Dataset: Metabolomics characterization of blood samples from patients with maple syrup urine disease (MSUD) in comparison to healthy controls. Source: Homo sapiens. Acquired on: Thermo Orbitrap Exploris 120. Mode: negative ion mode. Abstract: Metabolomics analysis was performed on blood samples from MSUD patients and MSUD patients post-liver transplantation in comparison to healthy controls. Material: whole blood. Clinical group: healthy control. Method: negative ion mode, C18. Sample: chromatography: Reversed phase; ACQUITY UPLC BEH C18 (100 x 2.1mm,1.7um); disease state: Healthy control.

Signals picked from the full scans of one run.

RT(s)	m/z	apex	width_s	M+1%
30	506.945	3.2e5	1	-
30	406.957	3.1e5	1	-
30	480.889	2.7e5	1	-
30	518.949	2.6e5	1	-
30	524.917	2.5e5	1	-
30	560.894	2.5e5	1	-
30	229.060	2.0e5	1	-
30	512.836	1.9e5	1	-
30	434.969	7.5e5	1	-
30	299.003	7.2e5	2	-
30	253.031	6.9e5	1	-
30	308.940	6.3e5	1	-
30	240.952	6.2e5	2	-
30	213.049	5.7e5	1	-
30	218.994	5.4e5	1	-
30	452.920	5.3e5	1	-
30	532.946	5.3e5	1	-
30	600.913	5.2e5	1	-
30	406.917	4.9e5	1	-
30	548.899	4.9e5	1	-
30	257.075	4.7e5	1	-
30	229.023	4.5e5	1	-
30	164.954	4.4e5	1	-
30	324.954	4.3e5	1	-
30	148.980	4.0e5	1	-
30	172.002	3.9e5	1	-
30	504.894	3.7e5	1	-
30	324.914	3.7e5	1	-
30	202.012	3.6e5	2	-
30	284.987	3.2e5	1	-
30	381.006	3.1e5	1	-
30	438.904	3.0e5	1	-
30	342.937	2.9e5	1	-
30	396.979	2.7e5	1	-
30	214.049	2.2e5	1	-
30	231.036	2.1e5	1	-
30	220.992	1.8e5	1	-
30	205.016	1.2e5	2	-
30	283.029	7.8e5	1	-
30	230.065	7.7e5	1	-
